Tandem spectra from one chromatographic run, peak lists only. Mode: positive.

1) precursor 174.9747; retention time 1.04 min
105.0704/358
116.9306/298
116.9757/464
118.9384/305
120.9536/271
122.9504/483
134.9760/351
156.9652/1000
157.9611/305
174.9765/490

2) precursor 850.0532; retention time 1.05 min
363.2997/219
544.3307/194
587.7302/194
646.5513/181
693.6815/169
733.7961/244
807.9046/206
808.0012/1000
808.0856/306
809.0068/456

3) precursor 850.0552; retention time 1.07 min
129.0490/174
196.0947/259
430.3056/99
694.5098/219
757.6718/114
784.0571/109
807.8478/259
807.9972/1000
809.0243/159
809.0601/199

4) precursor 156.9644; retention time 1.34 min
96.9390/245
99.0312/293
106.9653/1000
110.0843/251
115.9704/359
116.9305/245
124.9735/311
130.9575/245
133.9821/323
135.0199/263

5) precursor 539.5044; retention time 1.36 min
243.8786/322
433.4715/392
442.4826/350
451.4906/357
459.7638/364
482.4985/406
489.5009/413
498.4974/1000
499.0056/329
507.5008/944

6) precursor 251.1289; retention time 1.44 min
140.0355/442
145.9302/384
182.9394/645
188.8905/333
189.0054/312
196.9540/377
216.9424/753
224.9050/319
229.8660/312
234.9472/1000

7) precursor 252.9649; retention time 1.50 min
121.0641/338
136.1229/331
140.9201/396
164.9027/388
198.9319/647
200.9290/345
207.9406/403
216.9401/1000
217.9425/345
218.9386/446

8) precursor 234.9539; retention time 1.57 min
55.0488/385
130.9733/453
134.9416/1000
156.9811/496
165.9496/470
168.9688/385
191.9665/513
194.9591/402
204.9322/419
216.9504/504

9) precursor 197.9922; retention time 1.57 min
116.9777/309
128.0177/467
138.0337/368
138.9525/487
140.9603/335
156.9649/1000
162.9380/303
174.9681/638
175.9733/368
180.9473/322

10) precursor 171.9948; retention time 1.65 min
65.9857/288
97.9597/390
115.9747/432
116.9322/1000
134.9446/610
136.9346/305
138.9590/297
152.9565/636
156.9607/398
169.8958/331

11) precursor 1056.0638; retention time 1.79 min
83.9275/219
135.0547/390
205.1318/219
641.7723/358
695.6693/276
808.0060/236
871.2430/342
922.9877/366
943.9999/1000
1034.9530/268

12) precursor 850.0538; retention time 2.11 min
177.0676/243
546.7754/144
682.5966/178
798.6246/139
806.4675/153
808.0040/1000
808.0848/129
809.0142/307
810.0096/124
816.5369/183

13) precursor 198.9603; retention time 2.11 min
108.9948/340
116.1354/326
120.9574/306
122.9478/306
138.9506/1000
139.9513/558
156.9301/354
156.9688/497
174.9810/313
175.9807/326

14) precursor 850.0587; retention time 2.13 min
105.9822/102
155.0707/141
590.6864/78
625.4402/114
656.9466/114
725.0124/89
787.0858/94
808.0038/1000
808.2264/94
809.0111/139

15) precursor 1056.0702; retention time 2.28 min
135.0499/376
136.0950/264
139.0527/336
810.1229/312
851.6153/408
873.0176/248
873.0764/280
943.9922/1000
944.2902/248
944.9882/256

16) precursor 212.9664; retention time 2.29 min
91.0543/336
107.9521/354
133.9788/1000
134.9204/496
135.9395/363
141.0525/389
150.9691/496
154.9345/460
170.9246/451
194.9063/416

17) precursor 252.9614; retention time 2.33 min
94.9776/310
104.9561/371
136.9392/396
154.9295/319
195.9524/319
198.9308/1000
200.9233/319
216.9409/750
234.9568/776
252.9628/552

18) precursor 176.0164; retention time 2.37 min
87.9383/367
115.9618/408
116.9758/442
130.0094/383
138.9545/883
139.0082/392
140.9605/600
146.9756/483
156.9616/1000
158.8534/517

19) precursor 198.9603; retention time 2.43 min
96.9409/416
108.9823/424
115.9661/352
120.9536/544
138.9546/584
156.9625/1000
158.9565/368
168.9657/360
174.9724/728
182.9744/352

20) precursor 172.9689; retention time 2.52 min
115.0122/436
115.9661/555
116.9357/396
116.9778/446
117.9399/624
130.0162/386
134.9418/1000
138.9554/366
150.0121/356
156.9627/723

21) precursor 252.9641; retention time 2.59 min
125.8495/292
134.9436/292
155.9221/318
156.9652/331
176.8983/298
198.9305/1000
199.9306/397
200.9271/384
216.9378/894
234.9503/371

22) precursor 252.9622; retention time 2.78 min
136.0904/313
194.9118/321
196.9148/366
198.9279/1000
198.9926/381
199.9371/328
200.9458/478
208.9263/336
216.9384/500
234.9471/575

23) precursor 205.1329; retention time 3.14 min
107.0400/366
120.9530/650
121.9504/342
127.9412/455
138.9686/374
156.9746/1000
174.9852/447
175.9861/415
178.9264/358
191.9418/447

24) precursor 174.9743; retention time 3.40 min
55.8938/274
97.0036/250
104.9235/396
106.9927/274
114.9993/250
116.9369/274
127.0423/287
138.9533/451
156.9615/1000
174.9727/573

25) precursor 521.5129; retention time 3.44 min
385.9872/310
386.4739/354
414.8651/304
426.8773/304
442.4921/532
451.4869/329
452.2918/323
489.4726/374
498.4874/842
507.4959/1000

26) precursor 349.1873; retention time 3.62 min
118.8906/270
123.0805/331
180.9715/264
211.1877/245
227.0502/251
235.1282/233
252.9027/245
288.1096/239
338.1367/239
349.1822/1000

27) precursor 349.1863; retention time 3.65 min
183.0659/111
197.0796/124
200.8810/139
209.8939/121
217.9600/111
221.1006/139
229.9987/116
252.1088/111
312.9888/126
349.1828/1000

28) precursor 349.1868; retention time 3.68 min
107.0874/158
127.1073/200
143.1165/211
180.9849/151
215.9373/151
243.8692/207
255.9312/154
256.8937/147
310.9008/182
349.1819/1000

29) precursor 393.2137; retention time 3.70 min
149.0237/281
150.0315/179
194.9119/213
292.8450/200
319.9710/213
320.3948/183
324.8778/179
337.8768/174
368.8668/196
393.2098/1000

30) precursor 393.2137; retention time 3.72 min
121.0312/82
131.1237/71
149.0227/100
173.0492/74
268.9041/72
284.8856/76
299.8687/89
336.1340/72
373.2296/76
393.2104/1000

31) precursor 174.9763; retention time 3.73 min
108.0473/339
120.9511/323
122.9481/283
131.9683/370
134.9412/472
138.9577/1000
139.9460/331
156.9656/283
158.9662/315
164.9819/354

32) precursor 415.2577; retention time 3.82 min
89.0597/418
133.0824/1000
157.1072/402
226.2201/377
230.1133/361
284.8485/344
296.8296/418
314.8824/434
326.8861/459
335.9368/459

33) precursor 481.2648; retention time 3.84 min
166.0983/139
298.8733/142
308.1797/142
313.1647/139
323.0148/160
350.1541/153
368.8703/142
396.8427/189
419.3237/167
481.2597/1000

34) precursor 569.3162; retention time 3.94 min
129.1032/387
288.9243/323
365.0807/331
407.4394/371
422.9919/339
429.1873/314
452.1351/298
477.3272/419
567.2502/371
569.3155/1000

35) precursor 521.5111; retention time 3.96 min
416.2650/339
424.4719/977
433.9713/368
442.4885/379
451.4870/1000
452.0020/558
480.4709/477
480.9914/328
498.4889/845
507.4849/649

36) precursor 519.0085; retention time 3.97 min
177.1101/459
395.4843/672
413.4961/524
442.4787/443
451.4914/590
480.4749/656
498.4996/664
507.4949/1000
509.2254/443
509.5353/451

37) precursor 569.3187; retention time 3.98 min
120.0830/43
305.1064/46
370.0570/49
375.2901/40
401.7392/43
435.4490/41
528.9825/39
529.4907/49
567.3411/40
569.3144/1000

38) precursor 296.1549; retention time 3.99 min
149.1262/818
162.1288/782
164.9182/927
212.9298/1000
216.9126/945
219.0842/800
221.1513/945
234.8844/709
255.9156/764
280.1024/782

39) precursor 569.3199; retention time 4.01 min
230.1529/97
297.1833/104
332.8582/112
362.2761/89
362.8408/97
433.2545/94
470.3093/130
498.9613/130
567.3408/128
569.3145/1000

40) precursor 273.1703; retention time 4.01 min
52.9792/504
154.0316/433
156.9278/370
158.8710/362
164.9258/457
184.1084/669
185.1179/1000
214.1250/480
254.1673/362
256.1732/378

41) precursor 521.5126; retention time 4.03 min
340.0756/482
404.8925/456
433.4925/421
442.4944/877
451.9980/456
455.0049/491
480.4863/430
498.4929/1000
498.9877/535
503.6535/491

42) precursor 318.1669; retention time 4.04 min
168.0098/586
178.1206/461
205.1320/1000
237.0548/481
248.9021/433
253.1718/423
274.9695/481
314.9038/625
316.1872/490
316.2191/442

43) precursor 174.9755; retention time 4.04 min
88.9565/466
106.9701/619
114.9524/441
128.9653/424
138.9529/322
140.9532/339
145.9904/381
156.9603/1000
156.9801/356
158.9776/458

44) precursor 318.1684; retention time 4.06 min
147.1204/246
178.1195/319
189.0547/236
205.1304/1000
220.8759/272
233.0028/262
258.1841/262
269.0772/246
275.9042/236
278.9175/262

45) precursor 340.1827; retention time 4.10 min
133.0383/734
149.1358/797
159.1169/750
179.9822/750
212.9180/875
243.1332/766
255.8708/844
311.2414/891
338.1660/1000
338.6786/781

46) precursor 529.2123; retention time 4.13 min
136.0748/248
248.1097/157
292.1469/136
321.1236/1000
323.3696/160
338.1534/218
339.1706/136
453.8300/151
484.1864/142
495.1465/139

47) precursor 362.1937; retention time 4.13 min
178.1208/138
208.1331/154
271.1185/160
283.8589/157
286.8612/169
321.8860/145
331.8785/135
359.1953/141
359.6897/175
362.1902/1000

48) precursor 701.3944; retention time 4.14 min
205.1319/169
241.0684/173
309.0894/191
440.7812/156
459.8281/187
526.7736/196
578.8138/169
582.2570/182
584.9158/151
701.3934/1000

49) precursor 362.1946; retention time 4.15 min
134.0941/370
156.1380/1000
177.1100/413
205.1327/761
238.9062/377
257.9124/442
261.9168/362
315.9431/435
327.3903/362
327.8839/348

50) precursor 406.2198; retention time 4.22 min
102.0666/181
144.0761/164
177.1126/116
206.1307/116
220.9379/130
268.9401/130
340.8283/141
342.2371/133
376.9456/138
406.2195/1000

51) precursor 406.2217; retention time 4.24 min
105.0295/141
189.0409/123
256.9224/143
270.8332/133
286.8407/128
299.1281/143
336.9189/138
339.2207/125
358.9008/141
406.2190/1000

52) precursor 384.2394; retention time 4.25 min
102.0646/204
124.0806/258
183.1523/338
203.1100/365
205.1304/1000
265.0894/200
307.8621/213
318.8718/222
322.9470/244
382.2968/227

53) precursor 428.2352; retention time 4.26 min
146.0937/103
288.1602/119
300.8759/110
341.0450/106
359.8893/90
362.3250/121
382.4175/92
425.2544/99
426.2277/95
428.2306/1000

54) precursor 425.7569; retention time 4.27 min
117.0983/964
153.0770/839
173.0046/1000
213.0980/857
268.9367/893
278.2032/964
313.2846/911
322.8612/893
364.3965/947
409.1969/964

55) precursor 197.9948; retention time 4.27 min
120.9532/525
122.9514/322
138.9563/704
140.9569/347
148.9462/356
156.9658/627
158.9681/720
174.9726/1000
176.9749/331
192.9882/339

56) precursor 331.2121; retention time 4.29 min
91.0809/194
185.1291/227
192.8694/178
197.0797/182
207.0605/170
235.9560/190
248.9680/174
251.9193/235
313.8804/198
331.2097/1000

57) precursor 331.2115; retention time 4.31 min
107.0627/249
137.0789/260
199.0740/254
213.1387/260
251.8971/243
269.8940/301
304.1785/277
318.2928/266
329.1969/416
331.2122/1000

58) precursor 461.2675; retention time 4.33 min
133.0864/1000
134.0986/438
146.0961/474
167.0977/421
219.1163/430
225.1288/430
309.2010/579
332.9195/430
351.9815/438
411.8543/491

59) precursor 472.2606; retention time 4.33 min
164.9256/197
188.1034/202
191.1264/206
221.1331/188
327.1668/238
344.4275/197
413.8885/197
469.2277/327
469.7607/224
472.2554/1000

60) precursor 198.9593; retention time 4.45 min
120.9573/345
138.9567/711
138.9801/401
140.9578/747
145.9591/324
157.9691/338
174.9722/1000
175.9729/345
176.9686/324
194.9064/401

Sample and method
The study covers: Acropora, Porites
Instrument: maXis
Transect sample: C
Method: maXis qTOF positive mode
Extract: 70% methanol
Material: coral or algae tissue disc
Setting: Flint island
Project: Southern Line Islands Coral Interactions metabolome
